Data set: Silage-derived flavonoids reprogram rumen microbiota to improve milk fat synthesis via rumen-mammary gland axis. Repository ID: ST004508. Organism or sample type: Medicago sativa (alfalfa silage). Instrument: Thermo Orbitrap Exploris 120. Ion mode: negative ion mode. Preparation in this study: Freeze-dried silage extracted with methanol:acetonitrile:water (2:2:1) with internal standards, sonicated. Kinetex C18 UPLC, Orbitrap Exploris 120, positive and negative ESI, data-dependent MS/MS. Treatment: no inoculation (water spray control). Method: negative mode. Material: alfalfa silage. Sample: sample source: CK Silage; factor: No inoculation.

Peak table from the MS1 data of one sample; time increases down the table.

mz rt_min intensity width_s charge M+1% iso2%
485.0741 3.72 7.4e6 4 1 20 -
197.1174 3.72 3.3e6 6 - - -
271.0964 3.72 2.5e6 3 - - -
412.1935 3.72 1.4e6 3 - - -
385.2398 3.72 1.3e6 5 - - -
458.2736 3.72 1.3e6 4 - - -
317.0299 3.72 1.2e6 3 - - -
611.2319 3.72 1.1e6 3 - - -
357.1439 3.72 9.9e5 2 - - -
679.3655 3.72 9.9e5 5 - - -
72.8275 3.72 4.6e6 2 - - -
428.2631 3.72 4.2e6 4 1 23 -
386.2530 3.72 2.2e6 4 1 27 -
271.1899 3.72 2.1e6 3 - - -
427.2141 3.72 2.0e6 3 2 50 -
327.2567 3.72 1.4e6 4 - - -
595.2847 3.72 1.4e6 6 2 66 -
379.1868 3.72 1.4e6 4 - - -
425.1960 3.72 1.3e6 5 - - -
876.4677 3.72 1.3e6 5 2 102 -
522.2442 3.72 1.3e6 4 2 72 -
430.2797 3.72 1.1e6 4 - - -
663.2265 3.72 9.8e5 2 - - -
580.2775 3.72 9.4e5 7 - - -
313.2008 3.73 7.0e6 4 1 19 -
685.4141 3.73 6.8e6 5 1 37 12
669.4190 3.73 6.6e6 7 1 44 -
677.4220 3.73 6.1e6 4 1 42 12
327.1959 3.73 5.0e6 4 - - -
441.0844 3.73 4.0e6 4 1 23 -
927.4948 3.73 2.5e6 4 1 52 -
671.4342 3.73 2.3e6 4 1 40 -
326.0664 3.73 2.2e6 4 - - -
355.2477 3.73 1.9e6 3 - - -
72.9390 3.73 1.5e6 3 - - -
328.1936 3.73 1.2e6 3 - - -
81.8050 3.73 1.2e6 4 - - -
273.1334 3.73 1.1e6 3 - - -
129.0551 3.73 1.1e6 43 - - -
295.0520 3.73 1.1e6 3 - - -
327.2491 3.73 2.2e6 5 - - -
409.2194 3.73 2.2e6 8 - - -
492.2452 3.73 2.1e6 4 2 58 -
459.2581 3.73 2.0e6 17 - - -
373.0556 3.73 1.8e6 4 - - -
994.4840 3.73 1.6e6 4 1 76 -
681.1437 3.73 1.3e6 4 - - -
159.1019 3.73 1.2e6 3 - - -
344.1694 3.73 1.2e6 3 - - -
402.2469 3.73 1.1e6 5 - - -
327.2634 3.73 1.0e6 3 - - -
432.0740 3.74 3.6e6 4 1 26 -
667.2219 3.74 3.1e6 4 1 41 -
259.1537 3.74 2.4e6 3 - - -
388.0849 3.74 2.4e6 4 1 31 -
453.2481 3.74 1.5e6 5 - - -
333.1064 3.74 1.2e6 4 - - -
390.1910 3.75 4.4e6 3 1 18 -
653.4247 3.75 3.4e6 8 1 43 -
340.2107 3.75 2.5e6 3 - - -
307.0442 3.75 2.1e6 5 - - -
441.2103 3.75 1.7e6 3 - - -
443.2458 3.75 1.4e6 7 - - -
615.2778 3.75 1.3e6 2 - - -
428.0829 3.75 1.3e6 5 - - -
376.1412 3.75 1.2e6 3 - - -
529.2787 3.75 1.2e6 3 - - -
441.1710 3.75 1.0e6 4 - - -
1008.5028 3.75 1.0e6 3 2 147 -
400.2674 3.75 9.7e5 3 - - -
299.0902 3.75 9.5e5 2 - - -
941.4707 3.75 4.8e6 3 - - -
434.0895 3.75 4.7e6 4 - - -
287.0548 3.75 4.6e6 3 1 14 -
993.4790 3.75 3.1e6 3 - - -
412.2684 3.75 2.8e6 6 - - -
627.2780 3.75 1.8e6 5 - - -
1059.4970 3.75 1.3e6 4 1 54 -
935.4732 3.75 1.3e6 4 2 126 -
423.1680 3.75 1.1e6 8 - - -
545.3458 3.75 9.7e5 6 - - -
295.1539 3.76 4.2e6 3 1 17 -
112.9874 3.76 2.8e6 2 - - -
242.1750 3.76 2.3e6 3 - - -
949.4865 3.76 2.2e6 4 2 110 -
390.1000 3.76 2.2e6 3 - - -
265.1433 3.76 2.1e6 4 - - -
693.3563 3.76 1.3e6 4 2 69 -
249.1113 3.76 1.2e6 8 - - -
212.0740 3.76 1.1e6 2 - - -
507.2504 3.76 7.8e6 4 2 58 -
681.4192 3.76 3.4e6 3 1 49 -
956.9782 3.76 3.2e6 3 - - -
205.1225 3.76 2.6e6 3 - - -
1015.5027 3.76 2.3e6 5 1 63 -
269.1380 3.76 2.0e6 4 - - -
281.1385 3.76 2.0e6 3 - - -
365.1595 3.76 1.7e6 4 - - -
651.1319 3.76 1.3e6 4 - - -
573.2898 3.76 1.3e6 3 - - -
332.1521 3.76 1.2e6 4 - - -
463.1037 3.76 1.1e6 3 - - -
527.2147 3.76 1.0e6 4 - - -
297.0389 3.76 1.0e6 4 - - -
964.4919 3.77 7.4e6 3 2 99 -
314.1957 3.77 3.7e6 3 1 17 -
255.1590 3.77 3.2e6 3 - - -
398.2108 3.77 2.9e6 4 2 54 -
444.2590 3.77 2.7e6 5 1 23 -
925.4782 3.77 1.8e6 3 1 62 -
870.4544 3.77 1.2e6 8 1 50 -
657.3761 3.77 1.2e6 2 - - -
390.0763 3.77 9.6e5 4 - - -
942.4686 3.78 3.2e6 5 2 67 -
420.2585 3.78 2.8e6 3 - - -
269.1745 3.78 2.8e6 4 - - -
649.3935 3.78 2.2e6 4 1 46 -
1015.9894 3.78 1.9e6 3 - - -
1007.4521 3.78 1.6e6 4 - - -
379.1746 3.78 1.6e6 3 - - -
411.2018 3.78 1.1e6 4 - - -
974.4920 3.78 1.1e6 3 - - -
685.1164 3.78 9.9e5 4 - - -
927.9588 3.78 9.7e5 4 - - -
393.2403 3.78 5.2e6 3 1 35 35
415.1625 3.78 4.5e6 6 1 21 -
434.2214 3.78 4.1e6 4 2 59 -
795.4134 3.78 3.8e6 4 1 41 13
311.0546 3.78 3.1e6 3 - - -
112.9875 3.78 3.1e6 3 - - -
357.2633 3.78 2.6e6 3 - - -
883.4487 3.78 2.5e6 3 2 67 -
431.2636 3.78 2.3e6 10 1 30 -
415.0805 3.78 2.1e6 3 - - -
843.4341 3.78 1.5e6 5 1 43 -
290.1422 3.78 1.4e6 6 - - -
163.0400 3.78 1.4e6 5 - - -
374.1951 3.78 1.2e6 3 - - -
948.4810 3.78 1.1e6 3 - - -
373.0923 3.78 9.5e5 2 - - -
326.2046 3.79 6.1e6 17 - - -
397.2030 3.79 2.6e6 9 2 51 -
448.2351 3.79 2.1e6 4 - - -
354.0606 3.79 2.0e6 11 - - -
388.1962 3.79 1.6e6 5 - - -
555.3519 3.79 1.5e6 3 - - -
284.0915 3.79 1.4e6 3 - - -
323.0791 3.79 1.3e6 6 - - -
317.1127 3.79 1.1e6 3 - - -
426.2842 3.80 5.1e6 4 1 27 -
963.4851 3.80 2.9e6 3 2 93 -
359.1772 3.80 2.8e6 18 - - -
273.1696 3.80 2.0e6 4 - - -
405.0839 3.80 1.8e6 4 - - -
363.1774 3.80 1.3e6 6 - - -
898.4532 3.80 3.6e6 3 2 122 -
795.9342 3.80 2.7e6 2 1 40 -
209.1173 3.80 2.6e6 4 - - -
913.4395 3.80 2.2e6 5 1 55 -
503.2479 3.80 2.2e6 14 - - -
165.1277 3.80 1.7e6 3 - - -
475.1231 3.80 1.6e6 4 - - -
389.1225 3.80 1.4e6 4 - - -
683.3982 3.80 1.3e6 7 - - -
847.5183 3.80 1.3e6 2 - - -
349.1393 3.80 1.1e6 4 - - -
337.1640 3.80 1.1e6 13 - - -
803.4480 3.80 9.8e5 1 - - -
947.6066 3.81 4.4e6 3 1 59 -
695.4346 3.81 4.1e6 3 1 45 -
428.2354 3.81 2.8e6 4 - - -
649.2121 3.81 2.7e6 5 1 34 -
599.0809 3.81 2.5e6 4 - - -
594.2772 3.81 2.3e6 9 2 53 -
655.3609 3.81 2.2e6 3 1 35 35
251.1643 3.81 1.8e6 3 - - -
671.3907 3.81 1.7e6 3 - - -
348.1796 3.81 1.7e6 3 - - -
173.1176 3.81 1.1e6 2 - - -
766.4103 3.81 1.1e6 1 - - -
244.1543 3.81 5.5e6 3 1 15 -
283.1539 3.81 5.1e6 3 1 15 -
361.1770 3.81 3.7e6 8 1 23 -
890.4568 3.81 2.0e6 3 2 82 -
463.0854 3.81 1.6e6 10 - - -
617.2212 3.81 1.0e6 4 - - -
380.2063 3.81 9.4e5 3 - - -
825.9263 3.82 2.5e6 3 - - -
375.0709 3.82 2.1e6 7 2 33 -
507.0915 3.82 2.0e6 4 - - -
722.4043 3.82 1.5e6 2 2 98 -
685.3835 3.82 1.4e6 3 - - -
557.3682 3.82 1.1e6 4 - - -
602.2922 3.83 2.5e6 8 2 48 -
818.4346 3.83 1.8e6 4 2 79 -
503.3361 3.83 1.7e6 3 - - -
677.3518 3.83 1.0e6 7 - - -
249.1248 3.83 9.9e5 3 - - -
409.1848 3.83 9.6e5 4 - - -
299.1850 3.83 4.8e6 3 1 16 -
949.6196 3.83 2.8e6 4 1 53 -
581.2872 3.83 2.3e6 3 2 51 -
745.4066 3.83 1.9e6 3 2 81 -
259.1903 3.83 1.9e6 4 - - -
499.1807 3.83 1.1e6 3 - - -
649.8768 3.83 1.1e6 2 - - -
1017.5216 3.83 9.5e5 9 - - -
812.4486 3.84 4.1e6 4 - - -
251.1279 3.84 2.0e6 6 - - -
179.1069 3.84 1.9e6 3 - - -
317.1953 3.84 1.9e6 4 - - -
705.3833 3.84 1.8e6 4 - - -
685.8869 3.84 1.7e6 3 - - -
309.1001 3.84 1.7e6 5 - - -
993.6116 3.84 1.6e6 4 1 51 -
969.4664 3.84 1.5e6 4 1 61 -
517.3150 3.84 1.5e6 3 - - -
793.3978 3.84 1.3e6 4 - - -
271.1900 3.84 1.1e6 3 - - -
489.1949 3.84 1.1e6 3 - - -
396.9669 3.84 1.1e6 5 - - -
261.0578 3.84 3.5e6 4 - - -
752.3932 3.84 3.4e6 4 2 49 -
74.3806 3.84 2.7e6 1 - - -
265.1433 3.84 2.2e6 3 - - -
995.6249 3.84 1.6e6 3 1 44 -
788.4060 3.84 1.4e6 3 2 61 -
359.6782 3.84 1.3e6 17 - - -
1009.6048 3.84 1.2e6 3 1 66 -
817.9289 3.84 1.1e6 3 - - -
608.3781 3.85 4.5e6 2 1 33 -
305.0478 3.85 2.4e6 5 - - -
681.4519 3.85 1.4e6 3 - - -
296.0550 3.85 1.0e6 3 - - -
381.2256 3.85 1.0e6 4 - - -
1007.5907 3.85 9.5e5 4 - - -
751.3879 3.86 4.1e6 5 - - -
508.2587 3.86 2.6e6 3 2 50 -
699.4658 3.86 1.7e6 3 1 45 -
617.4604 3.86 1.6e6 2 - - -
715.3777 3.86 1.4e6 3 2 75 -
565.1908 3.86 1.3e6 8 - - -
243.0651 3.86 1.0e6 3 - - -
349.0001 3.86 1.0e6 3 - - -
606.3625 3.86 4.8e6 4 1 32 -
74.3808 3.86 4.8e6 3 - - -
353.1951 3.86 4.4e6 5 2 49 -
390.2390 3.86 2.7e6 3 1 26 -
381.2763 3.86 2.1e6 3 - - -
323.1981 3.86 1.7e6 2 - - -
517.0970 3.86 1.7e6 5 - - -
74.4923 3.86 1.6e6 3 - - -
260.1278 3.86 1.1e6 4 - - -
417.2591 3.86 1.1e6 3 - - -
751.8905 3.86 9.4e5 3 - - -
405.3207 3.87 5.3e6 3 1 30 -
569.0703 3.87 4.5e6 4 1 39 12
217.0414 3.87 3.0e6 5 - - -
679.4367 3.87 2.0e6 4 1 45 -
499.3044 3.87 1.2e6 2 - - -
1013.4944 3.87 1.2e6 5 - - -
321.1697 3.88 5.8e6 3 1 19 -
627.2787 3.88 5.4e6 3 1 40 23
414.2846 3.88 1.5e6 3 - - -
599.2719 3.88 1.3e6 7 - - -
441.2838 3.88 1.3e6 5 - - -
491.1178 3.88 1.1e6 3 - - -
763.3517 3.88 5.6e6 22 1 45 -
506.2431 3.88 4.3e6 5 2 55 -
677.4220 3.88 3.8e6 3 1 34 -
484.2480 3.88 3.0e6 4 2 53 -
823.4085 3.88 2.7e6 4 1 50 -
637.4296 3.88 2.2e6 3 1 52 -
338.1713 3.88 1.7e6 4 - - -
209.1536 3.88 1.6e6 3 - - -
477.0814 3.88 1.5e6 4 - - -
311.0539 3.88 1.4e6 3 - - -
385.1748 3.88 1.3e6 3 - - -
217.0495 3.88 1.2e6 4 - - -
360.0158 3.88 1.2e6 4 - - -
621.2157 3.88 1.2e6 8 - - -
432.0744 3.88 1.1e6 4 - - -
407.1721 3.88 1.1e6 5 - - -
364.9951 3.88 1.0e6 4 - - -
412.1939 3.88 9.7e5 3 - - -
251.1642 3.89 6.3e6 3 1 15 -
391.2151 3.89 5.0e6 8 - - -
711.3931 3.89 4.0e6 3 1 40 -
497.2044 3.89 2.9e6 5 1 31 -
615.3877 3.89 2.7e6 4 1 49 -
427.1406 3.89 2.3e6 3 - - -
444.2594 3.89 2.0e6 4 - - -
326.1955 3.89 2.0e6 2 - - -
639.2535 3.89 1.7e6 6 1 47 -
235.1329 3.89 1.7e6 8 - - -
609.2428 3.89 1.5e6 6 2 80 -
417.2117 3.89 1.2e6 4 - - -
391.1751 3.89 1.0e6 8 - - -
809.4299 3.90 5.3e6 4 1 54 -
211.1330 3.90 3.1e6 6 - - -
640.3465 3.90 2.6e6 3 1 39 -
395.2088 3.90 2.1e6 5 - - -
312.2153 3.90 1.9e6 3 - - -
207.1381 3.90 1.8e6 3 - - -
397.2211 3.90 1.6e6 7 - - -
379.1751 3.90 9.4e5 3 - - -
1043.5026 3.90 4.5e6 4 1 50 24
209.0939 3.90 2.4e6 5 - - -
575.2691 3.90 1.5e6 4 - - -
911.4648 3.90 1.2e6 3 - - -
393.1934 3.91 3.3e6 5 1 21 -
283.1901 3.91 3.1e6 4 - - -
927.4938 3.91 3.0e6 4 1 48 20
267.1592 3.91 2.4e6 3 - - -
297.1691 3.91 2.0e6 5 - - -
675.3445 3.91 1.3e6 4 2 80 -
639.7559 3.91 1.2e6 6 2 67 -
601.2879 3.91 3.1e6 6 - - -
533.2477 3.91 1.8e6 4 - - -
377.2445 3.91 1.6e6 4 - - -
1000.4978 3.91 1.6e6 3 2 84 -
676.3516 3.91 1.1e6 4 2 68 -
205.1225 3.91 9.9e5 2 - - -
228.1595 3.92 4.9e6 3 1 16 -
429.2479 3.92 3.2e6 5 1 25 -
271.1539 3.92 3.0e6 4 - - -
785.4666 3.92 2.3e6 4 1 39 -
633.3981 3.92 1.9e6 5 1 39 -
999.9821 3.92 1.9e6 3 - - -
271.0599 3.92 1.6e6 3 - - -
543.2421 3.92 1.5e6 6 2 62 -
779.4191 3.92 1.5e6 7 1 53 -
359.2784 3.92 1.5e6 5 - - -
520.2401 3.92 1.3e6 6 2 76 -
411.2188 3.92 1.2e6 4 - - -
369.1897 3.92 1.2e6 6 - - -
1087.4913 3.92 1.1e6 4 1 68 -
320.1518 3.92 1.1e6 3 - - -
941.4657 3.92 1.0e6 4 - - -
609.1228 3.92 1.0e6 4 - - -
379.2603 3.93 7.3e6 3 1 21 31
289.1796 3.93 4.5e6 5 1 19 -
401.2890 3.93 3.6e6 4 1 28 -
129.0915 3.93 3.2e6 3 - - -
341.1508 3.93 3.0e6 3 1 27 26
345.1637 3.93 1.7e6 5 - - -
415.0655 3.93 1.5e6 6 - - -
613.3724 3.93 1.2e6 2 - - -
619.4185 3.93 1.1e6 4 - - -
419.2168 3.93 1.1e6 2 2 61 -
428.3010 3.93 1.1e6 5 - - -
433.3156 3.93 1.0e6 3 - - -
343.1662 3.93 5.3e6 6 - - -
441.3032 3.93 3.4e6 4 - - -
956.9788 3.93 3.3e6 3 1 29 -
617.4031 3.93 2.1e6 5 1 49 -
635.4140 3.93 2.0e6 4 1 41 -
671.3906 3.93 1.7e6 3 - - -
867.4338 3.93 1.7e6 4 1 60 -
343.2838 3.93 1.3e6 5 - - -
573.2533 3.94 6.5e6 6 2 63 -
255.0652 3.94 4.4e6 3 - - -
955.9583 3.94 3.1e6 4 2 174 -
370.1852 3.94 2.3e6 4 - - -
898.4490 3.94 2.2e6 5 1 30 -
249.1484 3.94 2.0e6 5 - - -
993.4774 3.94 1.9e6 4 1 50 -
341.2315 3.94 3.3e6 6 - - -
319.1540 3.94 2.5e6 5 - - -
406.2791 3.94 1.6e6 4 - - -
802.4224 3.94 1.4e6 3 2 82 -
368.1696 3.94 1.4e6 3 - - -
639.4445 3.94 1.4e6 4 - - -
536.2328 3.94 1.0e6 4 - - -
644.3027 3.94 9.6e5 9 2 84 -
392.2272 3.95 8.2e6 4 1 16 -
426.2842 3.95 6.3e6 4 1 27 -
295.1539 3.95 5.8e6 3 1 16 -
453.1418 3.95 3.3e6 4 1 18 -
659.4712 3.95 2.2e6 3 1 50 -
495.2105 3.95 1.5e6 4 2 58 -
1026.4849 3.95 1.3e6 3 2 104 -
359.1615 3.95 1.2e6 4 - - -
381.1716 3.95 1.2e6 16 - - -
330.0063 3.95 1.1e6 5 - - -
477.7233 3.96 4.7e6 4 2 41 -
911.4225 3.96 4.2e6 3 1 45 15
897.4455 3.96 4.0e6 5 - - -
283.0599 3.96 3.8e6 3 - - -
463.2238 3.96 3.5e6 4 2 59 -
926.9510 3.96 1.2e6 4 - - -
404.2108 3.96 1.2e6 5 - - -
419.2422 3.96 1.2e6 3 - - -
338.1954 3.96 9.8e5 5 - - -
414.2242 3.96 7.6e6 5 2 47 -
448.2190 3.96 5.0e6 5 2 50 -
367.2241 3.96 2.1e6 4 - - -
925.4778 3.96 1.9e6 4 1 63 -
697.4478 3.96 1.0e6 7 - - -
934.4724 3.96 9.7e5 4 - - -
